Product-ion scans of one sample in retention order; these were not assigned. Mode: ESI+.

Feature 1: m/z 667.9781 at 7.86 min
(667.9802,1000)
(665.4384,748)
(244.1635,467)
(365.1322,451)
(215.1427,445)
(117.0890,438)
(666.4418,379)
(273.1922,353)
(325.1938,287)
(666.0038,278)
(175.1316,268)
(186.1234,243)
(233.1687,243)
(389.2542,230)

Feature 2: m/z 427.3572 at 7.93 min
(427.3520,1000)
(425.3385,229)
(425.3797,211)
(205.1929,187)
(109.0989,181)
(135.1185,173)
(153.0945,165)
(359.3520,152)
(81.0700,141)
(409.3621,133)
(222.1602,128)
(149.1324,125)
(203.1727,125)
(161.1413,123)

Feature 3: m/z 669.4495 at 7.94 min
(669.4487,1000)
(666.9732,208)
(667.4727,190)
(667.5121,145)
(666.4418,126)
(365.1291,119)
(447.2967,110)
(407.2077,105)
(175.1320,98)
(214.1349,89)
(331.7335,88)
(665.4343,86)
(81.0287,85)
(243.1574,85)

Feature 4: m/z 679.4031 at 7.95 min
(365.1348,1000)
(679.3972,754)
(337.1052,405)
(677.4410,214)
(366.1417,209)
(677.3998,133)
(305.2860,115)
(670.9476,80)
(117.0910,79)
(175.1460,75)
(146.1109,68)
(307.0848,65)
(175.1265,64)
(118.0943,59)

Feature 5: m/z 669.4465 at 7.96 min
(669.4520,1000)
(365.1378,214)
(666.4932,183)
(667.5172,177)
(667.4827,156)
(214.1373,150)
(115.0745,142)
(366.1393,133)
(666.9633,131)
(485.4682,119)
(325.2106,113)
(666.4257,111)
(667.3784,103)
(262.2089,94)

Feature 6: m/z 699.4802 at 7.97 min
(699.4744,1000)
(696.9847,112)
(697.4982,112)
(117.0928,107)
(540.4587,96)
(696.4458,94)
(229.0351,75)
(459.3343,64)
(175.1356,61)
(696.2212,58)
(696.5071,54)
(273.1935,53)
(302.2203,50)
(384.2546,50)

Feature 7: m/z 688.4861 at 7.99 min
(117.0900,1000)
(186.1234,712)
(215.1439,664)
(175.1342,559)
(497.2755,502)
(273.1866,384)
(633.3031,380)
(563.3902,375)
(479.2639,371)
(688.4793,367)
(233.1726,358)
(686.4822,341)
(255.1573,336)
(389.2462,327)

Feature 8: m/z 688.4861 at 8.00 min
(117.0913,1000)
(215.1445,644)
(175.1298,570)
(186.1213,494)
(99.0816,264)
(244.1674,264)
(621.4193,260)
(233.1742,232)
(302.2105,216)
(197.0039,193)
(302.7090,184)
(497.2667,184)
(81.0312,182)
(118.0963,172)

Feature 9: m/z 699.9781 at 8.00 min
(699.9816,1000)
(697.5094,182)
(215.1463,114)
(117.0908,104)
(696.9945,82)
(233.1786,76)
(186.1229,60)
(273.1787,57)
(698.0038,49)
(81.0295,35)
(302.2102,35)
(133.0840,34)
(688.9963,31)
(302.7102,31)

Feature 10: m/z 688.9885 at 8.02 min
(215.1451,1000)
(186.1239,930)
(175.1319,907)
(244.1686,727)
(117.0902,683)
(687.4213,617)
(233.1753,510)
(273.1882,430)
(115.0762,400)
(389.2476,347)
(679.4648,343)
(81.0325,327)
(108.0835,313)
(302.7079,307)

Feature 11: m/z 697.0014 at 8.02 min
(697.0045,1000)
(117.0895,897)
(215.1435,592)
(175.1333,427)
(331.2270,298)
(505.3356,267)
(273.1874,256)
(694.4918,237)
(291.2183,233)
(694.5562,229)
(688.5183,221)
(244.1635,214)
(233.1737,210)
(99.0822,202)

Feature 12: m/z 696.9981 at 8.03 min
(697.0001,1000)
(117.0901,629)
(244.1688,475)
(273.1823,356)
(389.2570,267)
(688.9739,267)
(688.4877,252)
(186.1270,240)
(233.1751,225)
(360.2543,217)
(314.1964,211)
(679.4667,211)
(390.2507,169)
(215.1458,166)

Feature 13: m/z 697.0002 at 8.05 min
(697.0056,1000)
(175.1355,473)
(389.2480,461)
(215.1464,431)
(311.2935,422)
(447.2960,389)
(273.1883,380)
(244.1621,353)
(331.2139,350)
(302.2074,311)
(688.9937,302)
(233.1766,291)
(117.0921,275)
(99.0815,272)

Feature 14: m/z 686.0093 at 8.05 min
(117.0903,1000)
(175.1334,734)
(273.1823,504)
(621.4180,454)
(233.1720,403)
(99.0793,384)
(244.1676,378)
(186.1235,361)
(563.3712,353)
(108.0830,319)
(157.1211,308)
(215.1478,291)
(302.2024,283)
(447.2887,277)

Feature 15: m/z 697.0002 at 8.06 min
(697.0096,1000)
(273.1884,517)
(244.1667,445)
(621.4244,411)
(175.1339,355)
(688.9892,347)
(563.3817,336)
(389.2502,328)
(447.2932,328)
(117.0893,287)
(331.2254,279)
(99.0791,264)
(81.0310,257)
(215.1423,257)

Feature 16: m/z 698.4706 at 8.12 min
(698.4650,1000)
(695.9944,189)
(696.4963,178)
(117.0905,159)
(695.4706,150)
(389.2567,135)
(331.2110,131)
(621.4230,112)
(81.0306,103)
(185.1161,103)
(244.1643,99)
(215.1764,94)
(309.2826,92)
(679.4792,90)

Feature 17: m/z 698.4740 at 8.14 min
(698.4667,1000)
(384.3235,201)
(696.0032,177)
(665.5976,172)
(696.4966,123)
(445.2695,116)
(117.0957,101)
(330.2165,96)
(273.1871,91)
(231.0700,83)
(401.3509,83)
(214.1390,78)
(99.0821,75)
(227.1390,75)

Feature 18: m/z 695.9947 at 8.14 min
(693.4561,1000)
(115.0739,968)
(694.4503,418)
(175.1337,391)
(695.9924,386)
(331.2353,323)
(185.1180,318)
(291.2148,245)
(692.2880,236)
(243.1517,200)
(694.3787,200)
(242.9984,195)
(122.0281,186)
(445.2511,186)

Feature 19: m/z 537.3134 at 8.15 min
(537.3123,1000)
(282.2793,278)
(283.2829,185)
(281.2951,102)
(94.0410,97)
(337.1038,93)
(279.1110,88)
(283.3263,81)
(177.1311,72)
(187.1481,72)
(199.1574,72)
(364.3040,72)
(99.0778,69)
(142.0262,67)

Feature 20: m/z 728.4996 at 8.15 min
(728.4986,1000)
(726.5246,311)
(724.9762,248)
(186.1232,176)
(725.6125,171)
(726.0200,160)
(175.1310,139)
(725.4905,137)
(726.5837,135)
(726.4605,133)
(108.0858,128)
(717.5233,124)
(87.0440,120)
(115.0715,115)

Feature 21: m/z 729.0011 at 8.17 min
(729.0025,1000)
(726.5245,173)
(117.0905,149)
(726.0196,110)
(175.1341,103)
(725.4628,85)
(727.0392,67)
(302.7161,64)
(357.2714,64)
(302.2104,63)
(215.1418,61)
(233.1711,60)
(244.1799,56)
(273.1797,54)

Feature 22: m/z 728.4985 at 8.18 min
(728.4969,1000)
(726.0153,124)
(726.5278,113)
(724.9693,93)
(186.1262,70)
(302.2129,61)
(244.1662,60)
(117.0897,58)
(233.1735,58)
(717.5099,54)
(725.4788,52)
(118.0987,37)
(621.4173,35)
(242.2007,33)

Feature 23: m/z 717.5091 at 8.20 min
(117.0907,1000)
(175.1349,839)
(244.1671,307)
(215.1436,295)
(186.1236,258)
(679.4626,250)
(233.1746,243)
(371.2427,223)
(81.0299,202)
(115.0737,198)
(255.1580,186)
(505.3360,181)
(715.5218,171)
(184.0751,151)

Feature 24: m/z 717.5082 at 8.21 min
(117.0905,1000)
(175.1325,415)
(389.2480,365)
(215.1449,357)
(186.1245,353)
(273.1893,312)
(233.1735,299)
(244.1651,281)
(101.0962,186)
(302.2095,151)
(157.1186,150)
(447.2921,144)
(115.0745,143)
(717.4995,143)

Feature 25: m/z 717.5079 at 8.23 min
(117.0906,1000)
(186.1230,648)
(244.1659,495)
(175.1316,492)
(233.1746,394)
(215.1450,388)
(621.4228,348)
(447.2853,292)
(302.2092,272)
(389.2527,267)
(99.0798,245)
(505.3403,245)
(679.4498,235)
(273.1855,233)

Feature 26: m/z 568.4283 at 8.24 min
(568.4280,1000)
(476.3668,219)
(157.1035,196)
(173.1343,175)
(119.0856,160)
(145.1014,152)
(211.1489,146)
(159.1172,130)
(133.1011,117)
(310.3080,113)
(282.2807,110)
(477.3722,109)
(478.3619,109)
(147.1169,105)

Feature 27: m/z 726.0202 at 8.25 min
(723.3924,1000)
(726.0175,840)
(117.0910,759)
(724.4695,595)
(505.3386,556)
(244.1658,381)
(563.3757,372)
(447.2914,329)
(723.5500,327)
(215.1441,300)
(273.1859,288)
(175.1316,286)
(722.4968,230)
(724.4053,216)

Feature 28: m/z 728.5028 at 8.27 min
(728.4989,1000)
(726.5227,112)
(726.0208,94)
(117.0880,51)
(505.3279,47)
(101.0959,42)
(433.2596,41)
(115.0748,40)
(99.0803,40)
(725.5082,36)
(725.4731,31)
(215.1482,30)
(717.5118,30)
(447.2916,29)

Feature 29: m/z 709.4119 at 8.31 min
(709.4126,1000)
(707.3991,453)
(117.0919,119)
(291.2161,84)
(707.4606,76)
(175.1338,74)
(365.1338,68)
(337.1045,67)
(651.3427,54)
(706.4719,51)
(366.1383,49)
(233.1746,46)
(523.2130,44)
(579.2812,43)

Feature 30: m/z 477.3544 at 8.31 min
(477.3542,1000)
(147.1176,43)
(425.3710,29)
(149.1270,28)
(442.3784,27)
(155.0711,24)
(183.0949,24)
(306.1350,24)
(81.0685,23)
(143.1072,23)
(195.1624,23)
(153.9880,22)
(475.3353,21)
(337.0995,20)

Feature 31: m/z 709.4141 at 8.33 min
(709.4136,1000)
(707.3985,430)
(233.1757,60)
(653.3461,50)
(707.5062,41)
(651.3264,39)
(579.2759,38)
(365.1327,37)
(117.0874,35)
(706.9883,34)
(166.1283,32)
(337.1007,30)
(175.1308,26)
(654.3585,23)

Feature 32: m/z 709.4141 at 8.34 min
(709.4133,1000)
(707.3975,416)
(365.1403,77)
(579.2845,49)
(117.0906,40)
(652.3398,38)
(707.4885,37)
(175.1344,37)
(137.1089,35)
(523.2252,33)
(651.3364,31)
(366.1454,27)
(707.3181,26)
(233.1740,26)

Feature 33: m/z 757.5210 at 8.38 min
(757.5201,1000)
(755.0412,161)
(755.5476,139)
(117.0895,63)
(186.1250,37)
(215.1434,31)
(175.1310,30)
(505.3398,29)
(737.5047,23)
(313.1985,21)
(81.0314,21)
(233.1773,21)
(360.2473,21)
(563.3764,20)

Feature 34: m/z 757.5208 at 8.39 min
(757.5207,1000)
(755.5416,163)
(755.0434,159)
(117.0907,86)
(389.2492,43)
(175.1332,40)
(273.1867,31)
(447.2973,31)
(621.4199,31)
(505.3301,29)
(331.2213,28)
(563.3834,26)
(754.5360,21)
(215.1439,20)

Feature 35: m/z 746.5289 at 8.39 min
(117.0909,1000)
(244.1653,681)
(175.1323,555)
(233.1759,536)
(215.1444,448)
(186.1229,368)
(389.2498,362)
(99.0794,350)
(505.3401,339)
(273.1864,317)
(447.2918,293)
(744.8391,267)
(563.3767,262)
(737.5013,186)

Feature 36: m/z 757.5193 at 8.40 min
(757.5202,1000)
(755.0432,156)
(755.5479,121)
(244.1639,42)
(117.0901,40)
(746.5363,36)
(215.1443,35)
(447.2932,34)
(186.1255,29)
(273.1862,27)
(747.0272,26)
(621.4183,24)
(563.3733,23)
(175.1324,22)

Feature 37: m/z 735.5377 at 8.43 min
(117.0908,1000)
(175.1343,536)
(108.0860,533)
(233.1739,491)
(291.2158,382)
(99.0800,376)
(115.0765,324)
(137.1089,281)
(204.1542,245)
(262.1997,238)
(87.0439,214)
(101.0955,190)
(733.5291,177)
(337.1021,159)

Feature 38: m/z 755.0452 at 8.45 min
(755.0426,1000)
(302.2068,341)
(175.1317,327)
(117.0914,300)
(215.1446,292)
(737.5047,258)
(505.3334,240)
(447.2937,234)
(244.1662,216)
(621.4193,213)
(563.3821,210)
(753.0693,188)
(751.5220,184)
(115.0740,171)

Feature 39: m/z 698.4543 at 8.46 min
(698.4507,1000)
(696.4754,361)
(87.0436,353)
(695.9732,300)
(696.5535,143)
(695.8893,93)
(695.5085,71)
(145.0830,62)
(696.2270,62)
(190.2382,52)
(188.9822,51)
(255.1380,49)
(534.3365,46)
(326.2254,44)

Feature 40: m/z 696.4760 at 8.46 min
(87.0439,1000)
(696.4775,494)
(694.0025,333)
(313.2007,274)
(693.5059,211)
(675.4392,208)
(693.5384,208)
(694.5005,199)
(115.0746,185)
(147.1106,185)
(287.1775,161)
(191.1790,152)
(229.1466,146)
(403.2822,137)

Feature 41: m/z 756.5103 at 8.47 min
(756.5092,1000)
(754.0380,165)
(117.0898,121)
(447.2886,103)
(754.5392,102)
(215.1472,98)
(302.2101,90)
(505.3414,79)
(563.3729,78)
(244.1682,77)
(679.4554,72)
(175.1327,69)
(115.0736,64)
(233.1733,60)

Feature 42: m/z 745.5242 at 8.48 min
(186.1257,1000)
(117.0910,869)
(745.5145,589)
(742.9951,566)
(273.1887,501)
(175.1333,490)
(233.1758,402)
(215.1437,394)
(157.1234,371)
(679.4604,354)
(185.1143,347)
(99.0798,345)
(389.2560,314)
(742.5018,297)

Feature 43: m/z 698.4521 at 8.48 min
(698.4567,1000)
(696.4795,399)
(695.9766,265)
(87.0426,157)
(200.1199,109)
(696.4218,79)
(695.4612,77)
(203.1260,73)
(229.1377,73)
(95.0853,60)
(417.2321,57)
(696.9011,56)
(258.1638,53)
(78.9747,52)

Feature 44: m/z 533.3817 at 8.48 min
(533.3808,1000)
(531.3859,137)
(282.2740,102)
(531.3499,85)
(249.1107,83)
(531.3102,56)
(367.2764,37)
(185.1389,32)
(143.9671,31)
(191.1032,31)
(411.3515,31)
(530.8427,29)
(503.3700,28)
(174.0770,27)

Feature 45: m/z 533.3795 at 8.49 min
(533.3821,1000)
(531.3759,113)
(282.2805,88)
(531.4905,39)
(105.0777,38)
(411.3728,32)
(205.1518,30)
(283.2917,29)
(159.1140,28)
(147.0371,27)
(262.2543,27)
(364.1026,27)
(161.0628,26)
(223.1182,26)

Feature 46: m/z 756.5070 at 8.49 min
(756.5107,1000)
(754.5373,235)
(754.0250,128)
(365.1317,100)
(115.0743,97)
(447.2975,96)
(621.4128,79)
(445.2408,76)
(117.0912,72)
(81.0300,68)
(747.0376,68)
(753.5479,67)
(101.0938,66)
(175.1335,63)

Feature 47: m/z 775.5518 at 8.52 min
(117.0899,1000)
(175.1332,648)
(186.1222,373)
(244.1644,363)
(215.1443,302)
(773.5077,260)
(273.1881,214)
(233.1784,210)
(773.5557,210)
(184.0719,205)
(291.2113,201)
(563.3827,197)
(337.1040,141)
(101.0957,136)

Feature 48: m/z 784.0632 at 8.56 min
(784.0612,1000)
(175.1333,281)
(447.2957,277)
(117.0890,268)
(781.5919,268)
(563.3743,261)
(621.4156,238)
(588.5321,208)
(260.2363,193)
(737.5047,175)
(679.4625,171)
(505.3311,167)
(233.1753,153)
(186.1213,145)

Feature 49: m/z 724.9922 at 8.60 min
(724.9971,1000)
(87.0437,959)
(117.0887,743)
(175.1330,533)
(233.1748,396)
(101.0957,372)
(722.5211,234)
(157.1216,230)
(166.1271,207)
(721.5139,199)
(723.0208,168)
(704.4792,154)
(118.0932,137)
(258.1594,134)

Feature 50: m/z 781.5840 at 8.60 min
(117.0913,1000)
(447.2950,952)
(505.3331,708)
(779.4538,633)
(175.1317,623)
(679.4565,587)
(389.2502,578)
(99.0796,568)
(621.4182,560)
(781.5888,539)
(302.2079,530)
(186.1263,461)
(273.1848,432)
(563.3729,422)

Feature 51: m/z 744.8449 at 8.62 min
(744.8456,1000)
(117.0901,197)
(621.4251,160)
(743.0009,154)
(87.0436,147)
(743.1902,124)
(337.1021,112)
(742.4936,110)
(344.8998,106)
(505.3361,106)
(679.4565,106)
(175.1332,104)
(737.5009,94)
(438.2865,92)

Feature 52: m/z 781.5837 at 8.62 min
(175.1331,1000)
(563.3815,857)
(389.2495,852)
(621.4140,761)
(781.5870,723)
(447.2911,713)
(779.4545,695)
(505.3334,639)
(117.0902,612)
(679.4673,544)
(273.1849,534)
(737.5063,470)
(99.0816,430)
(371.2422,422)

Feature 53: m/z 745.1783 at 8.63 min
(745.1795,1000)
(743.5266,303)
(743.1961,269)
(117.0905,168)
(525.3466,130)
(742.5020,114)
(175.1332,96)
(337.1086,85)
(157.1216,76)
(244.1651,72)
(267.1749,72)
(99.0823,71)
(680.4678,61)
(363.9117,58)

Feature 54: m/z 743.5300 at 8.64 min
(743.5243,1000)
(175.1317,744)
(621.4226,559)
(737.5000,546)
(741.5471,534)
(505.3316,513)
(447.2921,496)
(742.0073,487)
(740.5598,475)
(738.5123,449)
(438.2983,437)
(233.1762,433)
(389.2476,428)
(554.3713,424)

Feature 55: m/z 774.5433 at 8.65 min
(771.5173,1000)
(772.0178,990)
(117.0903,879)
(115.0744,849)
(244.1651,726)
(175.1330,647)
(273.1847,628)
(772.5229,591)
(186.1241,547)
(563.3734,483)
(447.2921,461)
(215.1446,433)
(157.1221,428)
(679.4600,428)

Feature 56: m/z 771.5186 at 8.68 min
(771.5187,1000)
(769.5410,210)
(769.0372,188)
(748.5198,181)
(117.0884,165)
(175.1318,139)
(115.0764,102)
(214.1324,101)
(87.0434,97)
(99.0800,94)
(233.1745,94)
(200.1220,89)
(244.1673,79)
(737.5023,78)

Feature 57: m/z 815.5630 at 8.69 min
(815.5649,1000)
(813.0803,281)
(813.5907,185)
(117.0892,122)
(175.1318,115)
(365.1412,104)
(186.1248,91)
(812.5599,88)
(813.5078,54)
(447.2932,51)
(738.5027,51)
(811.4524,46)
(184.0681,44)
(293.2127,44)

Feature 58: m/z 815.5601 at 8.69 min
(815.5634,1000)
(813.5800,229)
(813.0872,209)
(117.0895,64)
(233.1767,57)
(175.1356,56)
(813.5258,51)
(365.1359,44)
(563.3756,41)
(101.0975,40)
(215.1506,36)
(99.0801,35)
(186.1215,33)
(554.3744,33)

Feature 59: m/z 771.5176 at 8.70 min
(771.5199,1000)
(769.0410,233)
(769.5482,187)
(175.1301,124)
(101.0973,84)
(748.5178,78)
(621.4186,74)
(87.0445,66)
(117.0905,65)
(505.3332,61)
(588.5422,60)
(273.1890,53)
(244.1663,47)
(99.0799,45)

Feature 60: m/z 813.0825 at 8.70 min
(813.0836,1000)
(117.0908,821)
(809.4769,795)
(809.5902,535)
(621.4163,518)
(175.1313,515)
(447.2870,512)
(215.1445,416)
(810.4681,341)
(811.5431,330)
(505.3342,315)
(810.6119,269)
(679.4617,263)
(325.2260,237)

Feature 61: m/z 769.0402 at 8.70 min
(769.0435,1000)
(749.0190,482)
(87.0434,464)
(99.0784,369)
(748.5147,348)
(175.1339,345)
(737.5009,330)
(81.0305,256)
(767.4959,241)
(719.4903,226)
(261.2204,223)
(765.5702,202)
(117.0871,199)
(765.4526,155)

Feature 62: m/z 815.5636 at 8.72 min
(815.5624,1000)
(813.0855,172)
(813.5849,165)
(175.1314,33)
(355.0312,31)
(563.3765,31)
(505.3296,30)
(117.0890,26)
(447.2955,24)
(727.4184,23)
(186.1235,22)
(233.1720,22)
(737.5012,21)
(331.2313,20)

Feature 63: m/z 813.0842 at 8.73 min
(813.0847,1000)
(117.0905,379)
(233.1757,190)
(505.3319,175)
(389.2549,156)
(175.1337,156)
(244.1640,150)
(447.2961,144)
(621.4233,132)
(795.5408,114)
(99.0798,113)
(115.0751,109)
(679.4540,102)
(157.1225,98)

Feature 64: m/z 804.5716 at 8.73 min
(117.0905,1000)
(175.1325,649)
(244.1673,590)
(186.1246,434)
(355.0289,426)
(233.1748,400)
(273.1855,334)
(679.4564,247)
(302.2068,237)
(331.2295,227)
(215.1477,226)
(621.4267,217)
(505.3371,216)
(99.0796,171)

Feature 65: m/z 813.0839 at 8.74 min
(813.0854,1000)
(117.0893,323)
(679.4575,234)
(621.4197,234)
(175.1336,199)
(563.3806,196)
(389.2517,170)
(302.2063,163)
(505.3336,150)
(233.1736,149)
(244.1636,147)
(447.2957,138)
(795.5487,138)
(805.0756,129)

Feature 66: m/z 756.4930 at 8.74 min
(756.4947,1000)
(754.5197,336)
(754.0161,265)
(87.0448,110)
(337.1056,77)
(733.9941,65)
(734.4911,46)
(258.1614,45)
(203.1306,45)
(733.4825,42)
(200.1258,32)
(753.9470,30)
(713.4673,27)
(117.0918,27)

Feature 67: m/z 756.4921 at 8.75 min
(756.4935,1000)
(754.5184,322)
(754.0182,316)
(87.0436,206)
(337.1060,75)
(117.0888,55)
(733.4900,54)
(200.1236,47)
(753.5911,39)
(754.9623,36)
(203.1246,35)
(81.0303,32)
(175.1331,27)
(229.1414,26)

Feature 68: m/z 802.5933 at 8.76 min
(117.0900,1000)
(175.1325,672)
(273.1893,591)
(244.1632,553)
(233.1738,534)
(215.1473,507)
(447.2954,489)
(186.1235,455)
(389.2532,449)
(679.4595,407)
(563.3807,386)
(101.0954,336)
(505.3380,323)
(115.0752,320)

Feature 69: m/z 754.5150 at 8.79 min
(754.5178,1000)
(87.0428,774)
(751.5616,509)
(752.5490,405)
(733.4891,284)
(117.0890,273)
(203.1291,256)
(337.1007,234)
(200.1214,193)
(341.1916,173)
(517.3901,171)
(751.4879,168)
(752.0462,168)
(287.1866,162)

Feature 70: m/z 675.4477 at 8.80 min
(365.1339,1000)
(675.4506,799)
(673.4729,280)
(337.1071,248)
(366.1454,138)
(672.4587,118)
(357.2782,112)
(157.1182,92)
(672.9680,79)
(672.5188,66)
(417.2189,65)
(101.0694,60)
(195.1350,58)
(358.2873,54)

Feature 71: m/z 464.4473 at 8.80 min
(464.4521,1000)
(447.3898,504)
(462.3622,504)
(264.2717,391)
(179.0375,374)
(89.8823,356)
(421.3521,330)
(351.2645,304)
(279.1617,296)
(214.2536,287)
(97.1028,278)
(283.2890,244)
(239.1479,235)
(153.1105,226)

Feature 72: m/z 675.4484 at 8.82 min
(365.1370,1000)
(675.4476,843)
(337.1037,547)
(673.4687,310)
(672.9709,179)
(357.2753,175)
(157.1248,115)
(235.1648,98)
(672.4527,92)
(672.4952,81)
(87.0426,77)
(101.0710,63)
(366.1389,62)
(215.1389,61)

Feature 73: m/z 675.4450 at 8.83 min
(365.1359,1000)
(337.1029,547)
(673.4758,368)
(157.1205,210)
(672.9652,161)
(366.1375,122)
(672.5046,103)
(631.3871,92)
(87.0394,86)
(412.3637,65)
(357.2773,63)
(338.1053,49)
(652.9457,49)
(110.0686,48)

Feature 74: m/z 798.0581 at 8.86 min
(117.0906,1000)
(798.0623,716)
(795.5527,685)
(175.1328,483)
(87.0420,420)
(778.0347,375)
(115.0744,367)
(794.5202,336)
(291.2145,315)
(796.5417,286)
(99.0790,270)
(777.5333,268)
(108.0864,265)
(233.1745,239)

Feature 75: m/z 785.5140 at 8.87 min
(785.5147,1000)
(783.0386,473)
(783.5386,313)
(87.0440,209)
(258.1649,92)
(762.5163,71)
(229.1443,70)
(203.1272,67)
(175.1329,51)
(287.1809,43)
(215.1431,43)
(316.2053,40)
(782.5389,39)
(365.1331,39)

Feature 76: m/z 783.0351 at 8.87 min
(783.0392,1000)
(87.0442,790)
(763.0088,251)
(781.0685,202)
(780.5656,178)
(229.1396,145)
(779.5415,144)
(780.5195,126)
(365.1342,118)
(780.4712,114)
(117.0907,113)
(762.5197,113)
(779.4527,102)
(145.0835,99)

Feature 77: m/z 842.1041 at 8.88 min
(842.1074,1000)
(117.0905,460)
(839.5722,402)
(365.1346,343)
(840.5754,319)
(87.0425,245)
(233.1718,205)
(840.1207,205)
(313.1974,202)
(795.5455,194)
(175.1314,189)
(503.3192,183)
(505.3216,183)
(679.4545,183)

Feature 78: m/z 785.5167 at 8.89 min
(785.5161,1000)
(783.0373,436)
(783.5408,351)
(87.0435,198)
(203.1305,56)
(762.5170,51)
(145.0854,47)
(229.1430,45)
(81.0309,44)
(117.0904,42)
(200.1228,30)
(781.5683,29)
(157.1217,29)
(319.2102,26)

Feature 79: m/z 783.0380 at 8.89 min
(783.0374,1000)
(87.0444,671)
(780.5656,359)
(763.0120,223)
(762.5199,152)
(779.5735,131)
(779.5195,124)
(81.0314,115)
(763.5234,114)
(99.0798,99)
(733.4796,99)
(261.1676,98)
(779.4575,89)
(203.1267,86)

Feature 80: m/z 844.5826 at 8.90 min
(844.5829,1000)
(842.6048,182)
(842.1030,150)
(117.0903,35)
(679.4614,31)
(841.5777,26)
(563.3867,22)
(447.2956,21)
(834.0975,21)
(841.2422,20)
(621.4112,18)
(737.4969,18)
(302.2108,17)
(389.2538,16)

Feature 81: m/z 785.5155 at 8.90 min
(785.5154,1000)
(783.0352,268)
(783.5353,266)
(87.0429,249)
(762.5125,81)
(203.1277,65)
(763.0169,45)
(200.1222,39)
(763.5220,36)
(316.2054,30)
(733.9899,24)
(229.1427,23)
(101.0956,23)
(117.0901,22)

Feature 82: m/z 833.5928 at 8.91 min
(117.0908,1000)
(175.1310,792)
(99.0796,745)
(215.1430,664)
(302.2090,647)
(244.1685,633)
(273.1871,562)
(233.1741,530)
(186.1256,479)
(447.2910,463)
(505.3351,463)
(389.2563,418)
(563.3815,417)
(679.4615,344)

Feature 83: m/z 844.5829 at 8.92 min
(844.5825,1000)
(842.6067,182)
(842.1030,179)
(117.0896,43)
(841.6058,27)
(621.4117,26)
(679.4628,26)
(175.1347,25)
(447.2946,24)
(505.3355,23)
(563.3722,21)
(273.1864,17)
(233.1732,15)
(389.2556,14)

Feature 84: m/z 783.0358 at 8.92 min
(783.0388,1000)
(87.0433,707)
(780.5629,212)
(762.5164,166)
(203.1283,119)
(781.0660,119)
(780.4459,112)
(779.5106,105)
(763.0204,101)
(781.4628,88)
(200.1238,81)
(258.1696,75)
(779.4493,64)
(320.2206,58)

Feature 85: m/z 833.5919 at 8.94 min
(117.0904,1000)
(175.1330,798)
(215.1461,713)
(244.1658,697)
(186.1237,570)
(233.1736,535)
(273.1869,530)
(302.2075,530)
(331.2289,470)
(505.3363,468)
(101.0964,435)
(99.0795,405)
(621.4195,348)
(447.2943,347)

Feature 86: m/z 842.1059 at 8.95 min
(842.1036,1000)
(563.3787,274)
(505.3327,230)
(679.4626,221)
(117.0884,197)
(389.2535,197)
(447.2957,188)
(839.6290,167)
(175.1338,143)
(621.4174,140)
(795.5396,121)
(302.2053,117)
(244.1665,113)
(737.4949,110)

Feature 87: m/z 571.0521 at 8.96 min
(571.0518,1000)
(312.3201,90)
(311.3116,82)
(284.2864,75)
(568.5718,70)
(215.1481,60)
(563.3715,59)
(447.2922,58)
(283.2795,58)
(389.2479,53)
(247.8297,51)
(467.3070,39)
(267.1783,37)
(569.4397,36)

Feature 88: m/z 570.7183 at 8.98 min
(570.7175,1000)
(567.5775,138)
(186.1241,78)
(283.2781,78)
(310.3120,73)
(175.1332,55)
(284.2822,46)
(311.3077,46)
(389.2538,43)
(157.1033,43)
(568.5741,39)
(505.3298,38)
(215.1476,34)
(331.2051,34)

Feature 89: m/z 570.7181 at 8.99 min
(570.7175,1000)
(567.5698,198)
(283.2792,130)
(244.1641,79)
(282.2808,71)
(284.2913,60)
(505.3324,59)
(568.5750,54)
(310.3075,51)
(117.0899,50)
(301.3103,49)
(311.3144,46)
(186.1265,39)
(99.0814,39)

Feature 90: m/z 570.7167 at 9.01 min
(570.7192,1000)
(567.5715,225)
(283.2815,154)
(311.3192,138)
(310.3138,135)
(282.2791,99)
(284.2874,90)
(312.3186,86)
(568.5818,73)
(328.3381,55)
(186.1272,38)
(389.2467,36)
(409.2715,35)
(467.3206,34)

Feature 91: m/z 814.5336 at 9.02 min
(814.5383,1000)
(812.0569,424)
(812.5536,267)
(87.0436,236)
(117.0928,84)
(791.5251,77)
(233.1777,71)
(812.6265,71)
(203.1258,65)
(811.6082,53)
(792.0239,53)
(652.5847,49)
(99.0789,47)
(229.1415,40)

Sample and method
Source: Homo sapiens
Instrument: maXis
Material: feces
Data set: Danone fermentation study
